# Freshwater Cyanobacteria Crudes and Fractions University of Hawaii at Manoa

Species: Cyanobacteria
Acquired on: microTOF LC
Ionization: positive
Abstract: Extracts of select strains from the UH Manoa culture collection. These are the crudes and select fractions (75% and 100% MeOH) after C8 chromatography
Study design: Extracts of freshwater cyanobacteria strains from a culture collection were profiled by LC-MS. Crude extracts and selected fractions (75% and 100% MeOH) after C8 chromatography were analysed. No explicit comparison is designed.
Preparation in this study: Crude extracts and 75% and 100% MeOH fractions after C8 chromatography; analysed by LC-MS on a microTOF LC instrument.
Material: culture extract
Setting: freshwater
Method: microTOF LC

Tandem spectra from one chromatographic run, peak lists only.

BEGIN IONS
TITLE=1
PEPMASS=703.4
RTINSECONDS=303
207.1 999
283.2 910
455.3 547
177.1 484
438.2 388
645.0 363
380.0 261
572.8 255
377.2 248
537.6 248
437.2 242
534.7 242
284.2 235
396.8 235
556.1 235
641.5 235
421.9 223
585.7 223
END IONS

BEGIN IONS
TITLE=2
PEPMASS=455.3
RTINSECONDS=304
455.3 999
414.9 297
301.2 273
453.3 254
332.9 231
368.9 226
396.8 226
370.2 212
352.2 198
165.0 189
344.2 189
321.0 184
377.4 184
426.5 184
453.2 184
350.9 174
413.3 174
273.1 170
END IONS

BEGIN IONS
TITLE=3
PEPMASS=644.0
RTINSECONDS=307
644.0 999
489.8 357
453.7 309
392.8 280
517.1 268
335.2 262
312.9 232
333.2 232
472.8 232
469.8 226
558.8 220
376.0 214
322.9 208
341.6 208
447.1 208
293.1 202
642.4 202
497.7 196
END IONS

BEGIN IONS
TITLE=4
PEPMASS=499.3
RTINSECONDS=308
499.3 999
391.2 221
347.0 149
308.5 125
382.1 125
253.2 121
326.2 121
455.2 121
173.1 118
284.5 118
374.0 115
487.7 115
335.6 112
211.1 109
239.1 109
345.2 109
355.8 109
395.5 109
END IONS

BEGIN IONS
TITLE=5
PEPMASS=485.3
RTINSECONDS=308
485.3 999
428.9 173
392.8 151
423.2 134
410.9 123
483.3 119
455.3 114
341.1 104
374.8 97
340.3 95
347.5 95
461.8 95
268.1 88
297.3 88
401.7 88
451.5 88
272.9 84
353.8 84
END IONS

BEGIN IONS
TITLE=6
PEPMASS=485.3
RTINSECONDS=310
485.3 999
423.2 696
374.8 489
455.3 452
177.1 446
392.8 345
428.9 330
483.3 324
341.1 298
307.2 271
295.2 260
300.3 250
314.9 244
357.2 244
386.9 234
321.8 218
390.1 218
394.6 213
END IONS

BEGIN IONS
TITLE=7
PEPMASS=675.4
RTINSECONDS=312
675.4 999
513.3 152
514.3 70
335.2 35
672.4 32
427.5 31
507.4 29
598.8 29
611.9 28
265.1 28
397.7 28
435.1 28
620.2 28
593.2 27
386.0 26
382.1 25
514.2 25
374.4 25
END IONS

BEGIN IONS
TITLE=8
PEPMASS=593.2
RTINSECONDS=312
593.2 999
593.4 603
370.2 315
407.1 315
222.2 295
324.1 295
283.0 282
543.4 282
246.9 268
417.6 268
432.1 268
273.2 261
183.0 255
433.5 255
497.1 255
367.1 248
473.3 248
304.1 241
END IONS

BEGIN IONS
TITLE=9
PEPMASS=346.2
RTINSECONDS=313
293.1 999
346.2 583
311.2 463
228.1 380
265.1 291
194.9 260
266.4 224
257.1 203
295.6 203
329.2 198
293.2 193
257.0 182
270.9 182
292.0 182
312.0 177
258.9 166
283.2 166
261.0 161
END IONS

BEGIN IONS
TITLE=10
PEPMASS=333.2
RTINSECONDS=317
333.2 999
294.9 231
255.4 215
276.9 201
263.9 169
240.2 134
260.9 102
273.4 102
253.0 99
262.9 99
299.9 99
288.8 94
258.9 89
273.9 89
196.9 86
233.9 86
272.9 83
297.8 83
END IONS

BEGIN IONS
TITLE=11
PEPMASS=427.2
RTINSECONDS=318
427.2 999
342.8 257
348.6 251
425.2 229
257.4 224
291.9 218
224.0 202
285.9 202
299.9 202
364.2 202
355.2 197
234.9 186
227.4 175
292.9 175
303.9 175
314.9 175
372.8 175
424.3 175
END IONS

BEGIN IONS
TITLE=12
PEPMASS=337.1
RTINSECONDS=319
337.1 999
276.9 216
258.9 158
335.2 138
294.9 111
289.4 82
291.4 82
278.9 72
312.9 72
328.9 72
232.9 70
255.4 70
239.2 68
298.9 68
294.0 66
317.9 66
257.0 64
263.9 64
END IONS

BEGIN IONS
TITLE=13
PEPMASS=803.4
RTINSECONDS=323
803.4 999
319.1 284
496.9 284
700.7 270
704.9 257
624.8 250
663.5 250
499.3 243
573.2 243
328.3 236
630.1 236
407.2 229
441.2 229
635.7 229
321.0 222
378.2 222
531.1 222
615.2 215
END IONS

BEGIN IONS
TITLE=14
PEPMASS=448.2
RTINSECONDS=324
313.3 999
149.4 530
259.1 522
241.0 500
215.1 492
369.1 492
408.2 446
239.1 392
446.3 377
277.1 330
279.0 330
408.7 315
350.2 307
166.1 300
367.2 300
286.6 284
390.2 284
283.2 277
END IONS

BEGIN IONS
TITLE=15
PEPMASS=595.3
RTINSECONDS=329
595.2 999
313.2 124
265.0 117
283.0 110
301.0 88
331.2 74
246.9 71
357.0 66
467.2 49
295.2 47
535.2 40
369.2 27
559.2 26
387.2 26
536.2 25
241.0 24
201.0 23
228.9 23
END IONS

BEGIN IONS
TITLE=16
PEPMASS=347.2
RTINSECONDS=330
293.0 999
266.1 897
228.0 814
347.2 800
313.2 588
311.0 513
295.2 370
332.2 363
191.0 342
237.0 329
290.5 287
237.6 280
342.6 267
250.2 253
320.9 253
247.0 246
227.0 233
230.0 233
END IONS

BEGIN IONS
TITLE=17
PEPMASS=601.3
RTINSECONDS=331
601.2 999
271.0 70
345.0 28
599.3 27
267.0 16
595.2 15
269.0 15
289.0 14
285.0 13
596.2 13
564.8 13
229.9 13
329.0 13
390.4 13
463.9 13
349.7 13
474.2 12
481.8 12
END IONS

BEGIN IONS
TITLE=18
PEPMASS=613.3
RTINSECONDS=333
595.2 999
596.2 176
613.2 140
265.0 115
357.0 111
295.2 101
313.2 87
317.2 83
593.3 83
597.2 80
337.0 75
311.1 70
373.0 66
375.0 66
417.0 64
610.8 64
511.7 62
359.0 61
END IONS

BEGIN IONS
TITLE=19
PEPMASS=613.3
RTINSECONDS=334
595.2 999
265.0 496
596.2 285
613.2 241
283.0 193
295.2 190
313.2 164
331.2 131
349.1 131
418.2 128
375.0 118
192.9 110
528.0 105
436.1 103
246.9 100
357.0 100
384.1 98
402.5 98
END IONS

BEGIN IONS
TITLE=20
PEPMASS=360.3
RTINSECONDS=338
360.2 999
263.9 148
224.0 120
234.9 120
253.5 120
255.9 120
261.9 114
277.1 114
227.4 111
172.9 108
227.0 108
211.0 102
317.1 102
333.2 102
276.4 99
246.4 96
253.9 96
290.9 92
END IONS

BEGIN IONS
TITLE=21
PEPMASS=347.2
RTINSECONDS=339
293.0 999
347.2 441
266.1 408
228.0 327
311.1 300
313.2 194
295.2 175
331.2 174
219.0 151
266.6 126
294.0 126
227.0 115
217.0 107
338.2 102
233.0 96
325.1 79
240.8 77
191.0 64
END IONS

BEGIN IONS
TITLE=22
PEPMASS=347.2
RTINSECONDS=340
293.0 999
347.2 752
266.1 480
311.0 473
266.6 297
227.0 201
233.0 188
325.2 181
228.0 180
307.1 178
295.2 171
331.2 171
219.0 151
343.2 141
313.2 123
332.2 109
257.1 106
191.0 102
END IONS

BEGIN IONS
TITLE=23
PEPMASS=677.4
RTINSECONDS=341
677.3 999
515.3 115
347.2 68
516.3 34
674.3 31
674.8 22
675.3 13
348.2 12
347.7 11
593.3 11
593.8 10
512.3 10
266.1 9
517.3 9
594.3 7
325.2 7
455.1 6
617.2 6
END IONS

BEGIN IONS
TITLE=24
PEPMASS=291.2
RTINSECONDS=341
291.2 999
263.9 189
174.9 170
245.4 145
270.4 141
168.0 136
197.9 131
214.9 131
229.1 126
224.9 121
281.0 121
158.9 116
263.4 116
235.9 112
266.0 112
275.2 97
177.9 78
217.6 78
END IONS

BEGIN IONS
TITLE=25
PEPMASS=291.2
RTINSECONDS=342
291.2 999
227.1 190
260.9 186
195.0 173
252.9 151
217.9 134
224.4 130
246.9 125
291.1 99
245.9 95
228.1 87
245.0 82
233.1 65
230.9 61
95.8 48
249.1 43
218.9 39
291.4 39
END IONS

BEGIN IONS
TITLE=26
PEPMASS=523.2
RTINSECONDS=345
523.2 999
449.2 725
229.0 446
431.2 392
320.1 372
467.2 367
330.1 358
450.2 338
312.1 318
477.2 284
477.7 240
331.2 230
313.3 211
322.1 201
312.6 191
376.1 191
432.2 191
247.4 186
END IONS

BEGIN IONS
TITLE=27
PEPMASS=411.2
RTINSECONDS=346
347.2 999
347.7 501
266.2 281
293.1 259
313.3 250
185.0 236
283.1 230
283.6 201
275.2 180
261.0 171
411.2 149
338.2 142
266.7 129
321.1 129
330.2 127
314.3 126
371.2 126
219.1 114
END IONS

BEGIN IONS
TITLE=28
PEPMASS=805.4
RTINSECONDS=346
805.4 999
659.4 158
643.4 59
660.4 42
313.3 38
549.2 34
497.3 33
347.1 27
441.3 25
405.2 24
644.4 24
661.4 17
314.3 14
498.3 13
411.2 11
550.2 10
645.4 9
293.1 8
END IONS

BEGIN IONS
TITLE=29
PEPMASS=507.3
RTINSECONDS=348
507.3 999
313.3 560
419.2 305
415.2 193
505.3 161
401.2 142
489.3 131
314.3 125
177.0 122
353.3 113
433.2 112
365.1 106
195.0 93
269.0 91
437.2 90
383.2 81
392.8 67
384.2 66
END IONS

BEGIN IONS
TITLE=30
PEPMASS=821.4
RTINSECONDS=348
523.2 999
821.4 808
524.3 283
449.2 275
709.4 236
467.2 176
335.2 147
597.5 147
403.1 139
431.2 123
710.4 123
331.2 115
430.5 115
437.1 107
532.9 107
818.4 107
819.5 107
318.2 102
END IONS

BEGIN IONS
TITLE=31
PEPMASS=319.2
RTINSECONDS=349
319.2 999
161.9 388
204.4 379
233.9 379
264.1 370
265.2 344
219.9 310
284.8 301
260.2 293
300.9 293
169.5 284
234.9 276
300.2 276
247.9 267
259.4 267
275.4 258
204.1 250
245.4 250
END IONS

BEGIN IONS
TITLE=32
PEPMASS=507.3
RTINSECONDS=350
507.3 999
313.3 472
269.0 207
314.3 206
401.2 162
419.2 158
431.2 142
335.2 141
415.2 131
420.2 96
403.2 94
365.2 88
239.2 79
433.2 79
450.5 79
489.3 74
307.1 70
399.5 70
END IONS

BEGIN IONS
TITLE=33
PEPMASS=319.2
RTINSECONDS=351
267.9 999
216.4 759
280.0 740
204.9 703
319.2 685
290.9 666
233.9 648
309.4 648
214.9 592
248.8 574
254.9 574
261.9 574
288.9 555
262.1 537
270.4 518
231.9 500
263.4 481
281.2 481
END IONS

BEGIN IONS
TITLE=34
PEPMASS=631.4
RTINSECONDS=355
335.2 999
317.2 441
353.2 344
336.2 250
354.2 219
628.4 216
627.9 158
215.1 150
631.5 147
318.2 142
443.8 139
463.0 128
333.4 125
568.9 125
372.6 119
444.6 111
456.7 108
575.3 108
END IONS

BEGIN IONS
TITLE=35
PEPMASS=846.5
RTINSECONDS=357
846.5 999
533.4 195
759.4 138
621.5 101
620.5 90
760.4 74
295.2 62
539.3 55
844.5 46
534.4 44
353.3 41
510.6 41
383.2 40
547.3 37
385.2 35
522.2 35
701.1 34
734.8 34
END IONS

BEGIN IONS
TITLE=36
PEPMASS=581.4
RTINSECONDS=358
581.4 999
523.2 113
467.2 78
581.0 73
360.1 68
409.0 48
387.2 45
311.8 44
431.2 42
222.6 38
466.5 38
554.2 37
233.9 36
240.3 36
292.1 36
409.7 36
282.0 34
288.6 34
END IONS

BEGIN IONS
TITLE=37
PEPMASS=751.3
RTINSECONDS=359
523.4 999
751.3 495
524.4 328
313.3 274
285.1 184
577.2 165
749.4 148
511.1 94
731.4 94
267.1 93
213.1 88
231.1 80
499.9 72
211.1 69
578.2 67
525.4 65
707.3 65
265.0 63
END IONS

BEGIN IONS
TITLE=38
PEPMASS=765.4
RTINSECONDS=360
765.4 999
577.3 427
578.2 146
313.3 102
509.1 89
539.3 89
263.1 86
245.1 81
265.0 78
595.3 73
527.1 72
241.1 65
579.2 65
540.3 64
227.1 59
283.0 57
301.1 56
763.3 55
END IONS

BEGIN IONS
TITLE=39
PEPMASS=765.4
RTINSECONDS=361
765.4 999
577.2 398
578.3 117
313.3 114
539.3 114
265.0 113
245.1 104
227.1 99
301.1 97
283.0 62
509.1 60
527.1 57
247.0 56
537.4 52
579.2 52
595.3 51
453.1 45
283.1 42
END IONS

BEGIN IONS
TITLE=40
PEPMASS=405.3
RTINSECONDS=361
405.3 999
232.9 241
223.9 230
225.2 218
290.2 212
380.3 212
283.0 195
309.2 195
263.9 190
267.8 190
303.9 190
343.2 190
345.1 190
308.9 172
206.9 166
248.0 166
358.8 166
284.9 155
END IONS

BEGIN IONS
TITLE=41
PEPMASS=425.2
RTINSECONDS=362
425.2 999
213.0 777
347.2 707
231.1 685
313.3 541
297.1 493
344.2 375
347.7 358
341.3 340
338.2 336
195.0 284
261.0 284
216.1 275
249.1 244
266.2 231
219.1 222
307.2 205
331.2 201
END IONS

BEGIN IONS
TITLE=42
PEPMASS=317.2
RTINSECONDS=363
317.2 999
234.9 243
218.9 218
268.4 211
285.1 205
282.2 199
310.9 199
168.9 192
301.2 186
250.4 173
268.3 166
265.2 160
278.2 160
224.0 154
304.8 154
308.9 147
236.0 141
189.0 135
END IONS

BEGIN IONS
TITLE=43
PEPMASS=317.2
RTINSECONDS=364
317.2 999
236.9 410
301.6 349
242.1 279
246.4 279
250.9 279
257.9 248
242.5 240
252.1 240
231.9 232
254.9 232
260.9 232
199.1 225
286.6 217
154.9 209
222.9 209
265.1 201
285.1 201
END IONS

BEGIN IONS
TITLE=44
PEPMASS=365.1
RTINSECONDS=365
365.1 999
268.4 194
275.0 190
303.9 177
249.0 164
273.9 164
257.1 159
345.2 159
231.9 151
324.8 142
246.9 134
233.1 129
299.9 129
255.9 125
270.0 125
300.9 125
255.0 121
340.2 121
END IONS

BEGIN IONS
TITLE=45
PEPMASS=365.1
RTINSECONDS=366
365.1 999
339.2 107
248.2 97
295.6 97
304.1 97
317.6 90
285.9 86
161.1 81
344.7 72
359.9 72
255.1 70
341.3 70
173.0 65
242.9 63
279.9 63
313.1 63
319.1 63
268.5 60
END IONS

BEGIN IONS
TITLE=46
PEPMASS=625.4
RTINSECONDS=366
625.4 999
622.0 977
623.0 235
540.0 85
558.0 47
456.0 43
351.2 42
476.0 42
END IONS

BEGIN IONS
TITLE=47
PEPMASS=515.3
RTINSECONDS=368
515.3 999
512.3 37
275.2 16
266.2 14
513.3 13
515.0 13
313.3 12
277.1 12
333.2 11
229.1 10
512.8 9
347.8 9
349.2 9
363.8 8
386.2 8
430.8 8
336.1 8
350.3 8
END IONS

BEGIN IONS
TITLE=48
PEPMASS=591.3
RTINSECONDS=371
591.3 999
291.2 122
526.8 119
589.3 117
443.7 114
256.1 104
336.1 99
155.1 96
338.9 96
329.9 94
451.2 94
482.9 94
588.3 94
373.1 91
399.2 91
469.1 91
166.0 89
431.2 89
END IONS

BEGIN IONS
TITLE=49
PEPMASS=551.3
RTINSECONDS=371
551.3 999
549.3 170
411.2 104
549.0 99
548.4 66
313.2 62
519.7 53
495.9 51
548.7 50
322.6 46
179.2 45
549.7 45
322.9 44
400.9 44
427.2 44
266.2 43
463.2 43
354.2 42
END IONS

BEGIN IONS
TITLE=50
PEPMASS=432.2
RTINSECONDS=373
245.1 999
227.1 870
304.1 670
347.2 295
263.1 290
209.1 238
313.3 161
432.2 156
293.1 145
266.2 134
338.2 127
223.1 124
232.1 122
304.6 109
246.1 105
351.2 95
321.1 91
429.3 89
END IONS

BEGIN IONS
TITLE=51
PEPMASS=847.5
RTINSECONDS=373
847.5 999
659.4 125
591.2 63
685.4 55
660.4 47
497.3 38
313.3 36
686.4 34
429.2 33
365.1 25
347.1 25
845.5 18
314.3 14
592.2 14
515.3 14
441.2 13
687.4 13
227.1 13
END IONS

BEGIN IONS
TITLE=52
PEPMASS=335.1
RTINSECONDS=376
335.1 999
314.3 105
235.1 87
176.6 79
335.3 61
319.2 59
311.7 58
292.9 56
281.1 54
197.0 52
217.1 52
271.1 51
237.1 49
258.1 49
258.9 47
209.1 45
254.9 44
294.9 44
END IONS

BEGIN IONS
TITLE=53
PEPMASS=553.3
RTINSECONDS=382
551.4 999
553.3 396
END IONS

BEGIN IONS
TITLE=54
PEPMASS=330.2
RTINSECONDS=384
313.3 999
293.1 639
203.0 597
167.0 431
185.0 377
245.0 294
221.0 236
259.1 207
240.3 182
328.2 162
216.4 158
239.2 158
241.9 153
286.9 153
311.1 153
149.0 149
202.5 149
266.2 149
END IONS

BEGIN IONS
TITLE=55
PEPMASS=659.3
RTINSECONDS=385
659.3 999
403.1 241
421.1 152
293.1 136
275.1 120
483.4 111
479.3 105
531.3 91
259.1 85
404.1 82
484.4 77
611.4 76
331.2 71
612.4 67
355.2 62
332.2 58
295.2 57
657.4 57
END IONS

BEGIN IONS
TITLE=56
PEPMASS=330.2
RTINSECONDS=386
313.3 999
293.1 445
185.0 374
167.0 359
203.0 306
314.3 260
240.3 173
233.0 170
294.1 136
236.9 133
147.0 124
87.5 121
299.9 121
251.1 111
206.9 108
234.9 108
240.2 108
276.9 108
END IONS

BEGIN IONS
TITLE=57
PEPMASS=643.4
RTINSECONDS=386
643.4 999
497.3 194
640.4 95
498.3 64
387.1 61
639.4 54
313.3 38
641.4 31
314.3 22
243.1 14
499.3 11
481.3 9
END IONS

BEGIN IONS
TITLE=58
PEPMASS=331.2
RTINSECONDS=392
240.3 999
283.9 707
331.2 707
300.9 599
225.4 584
273.4 569
289.9 569
243.1 507
225.9 492
206.7 476
234.1 461
247.1 446
258.9 400
311.2 384
220.1 369
236.9 369
254.9 369
300.4 369
END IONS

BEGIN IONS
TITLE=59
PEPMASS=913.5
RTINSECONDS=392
913.5 999
583.3 389
909.5 298
911.5 227
578.3 148
584.3 112
910.5 90
370.2 88
579.2 71
271.0 69
585.3 64
644.0 63
907.5 60
265.0 58
266.0 57
314.3 56
422.1 50
651.3 47
END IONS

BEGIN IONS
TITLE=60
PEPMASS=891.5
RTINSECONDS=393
629.5 999
507.4 769
647.5 654
547.4 515
855.5 468
773.4 458
548.4 419
891.5 400
611.5 329
733.4 327
648.5 289
856.5 256
317.2 240
630.5 235
873.5 228
508.4 219
579.3 219
631.5 216
END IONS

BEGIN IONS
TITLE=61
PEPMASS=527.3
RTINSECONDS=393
527.3 999
497.3 294
423.2 116
351.2 100
467.3 98
313.2 91
465.3 84
343.2 82
382.2 75
336.3 73
267.1 72
272.5 72
425.3 72
471.2 72
242.3 70
253.2 68
429.0 68
446.7 66
END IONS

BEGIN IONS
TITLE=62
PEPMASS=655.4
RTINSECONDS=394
655.4 999
653.4 843
497.3 787
483.4 520
401.2 364
313.3 227
484.4 219
475.3 215
314.3 163
317.1 152
367.2 152
536.0 152
511.3 149
243.1 145
374.8 145
580.2 145
428.1 141
495.3 137
END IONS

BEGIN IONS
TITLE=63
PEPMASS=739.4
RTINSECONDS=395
739.4 999
497.3 19
685.2 11
493.3 10
737.5 9
607.3 9
642.0 9
324.1 9
606.2 9
618.4 8
612.4 8
397.7 8
495.3 8
367.3 8
445.2 8
658.4 8
663.1 8
349.2 7
END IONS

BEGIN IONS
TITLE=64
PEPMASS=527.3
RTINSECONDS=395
527.3 999
269.2 220
497.3 216
472.3 191
525.0 166
298.3 151
328.1 148
410.2 148
434.3 144
296.4 141
335.7 137
387.2 137
498.3 137
342.0 133
429.8 133
328.6 130
333.2 130
521.4 126
END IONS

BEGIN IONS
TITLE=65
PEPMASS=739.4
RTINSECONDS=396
739.4 999
497.3 19
611.4 15
383.2 12
607.4 12
737.4 11
602.7 10
493.3 10
700.9 9
714.6 9
578.0 9
249.1 9
630.5 9
313.3 9
707.6 9
486.2 8
671.4 8
320.1 8
END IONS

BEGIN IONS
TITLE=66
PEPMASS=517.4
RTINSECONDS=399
517.4 999
351.2 140
473.2 128
474.7 128
482.2 109
473.7 104
515.3 90
404.7 81
263.1 79
347.2 79
245.0 77
326.6 77
393.2 77
345.1 75
265.0 74
271.1 74
355.1 74
297.5 72
END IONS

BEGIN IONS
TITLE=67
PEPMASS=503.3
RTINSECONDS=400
387.2 999
503.3 648
313.3 594
369.2 583
269.1 556
375.2 508
367.2 481
422.3 362
270.1 356
375.7 330
351.2 308
294.1 297
385.2 292
287.1 286
349.2 281
436.0 259
267.1 248
344.6 248
END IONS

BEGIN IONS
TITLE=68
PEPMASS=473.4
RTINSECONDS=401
473.4 999
471.4 147
436.1 88
289.9 80
363.2 78
365.9 74
470.3 68
278.7 66
339.2 66
251.1 61
347.2 61
431.1 61
435.2 61
212.6 59
232.2 59
284.1 59
443.8 59
158.1 57
END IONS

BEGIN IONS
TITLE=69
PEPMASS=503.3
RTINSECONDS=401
369.2 999
294.2 414
313.3 401
387.2 383
333.2 291
351.2 217
294.6 210
375.2 210
374.2 197
211.1 192
251.1 186
370.2 181
239.2 179
310.1 161
367.2 161
269.1 158
229.1 156
259.1 140
END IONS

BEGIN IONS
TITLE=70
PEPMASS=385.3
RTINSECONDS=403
385.3 999
302.9 112
300.2 103
267.6 95
281.1 89
215.1 87
231.0 87
314.9 87
338.4 78
353.9 78
326.1 75
260.9 73
219.0 70
272.1 70
290.0 70
310.3 70
342.1 70
259.1 67
END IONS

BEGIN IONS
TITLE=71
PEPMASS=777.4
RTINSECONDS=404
777.4 999
577.2 620
313.3 399
521.1 308
579.2 267
257.1 247
595.3 242
578.3 237
765.1 222
777.6 217
283.0 212
702.7 212
285.7 207
504.8 207
777.2 202
769.5 197
774.5 197
386.7 192
END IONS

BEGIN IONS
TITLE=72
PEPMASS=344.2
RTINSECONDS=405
231.1 999
213.0 781
313.3 575
341.3 569
195.0 412
249.1 339
212.9 327
220.7 248
225.1 236
290.9 236
293.1 236
272.1 230
251.9 224
287.1 218
295.2 212
211.1 194
254.2 188
271.8 188
END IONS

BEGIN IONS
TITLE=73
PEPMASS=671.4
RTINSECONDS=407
671.4 999
497.3 227
669.4 166
284.2 129
415.2 108
668.4 108
283.2 95
498.3 89
280.1 81
442.4 79
639.4 79
253.1 76
389.3 76
514.1 76
276.6 72
313.3 72
401.1 70
641.9 68
END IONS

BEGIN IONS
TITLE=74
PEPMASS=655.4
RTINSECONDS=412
655.4 999
313.3 228
640.2 173
314.3 156
653.4 140
655.8 135
361.2 112
578.5 112
239.2 104
483.6 99
185.0 96
329.0 96
475.0 96
653.8 96
655.2 96
454.8 93
497.3 93
529.8 91
END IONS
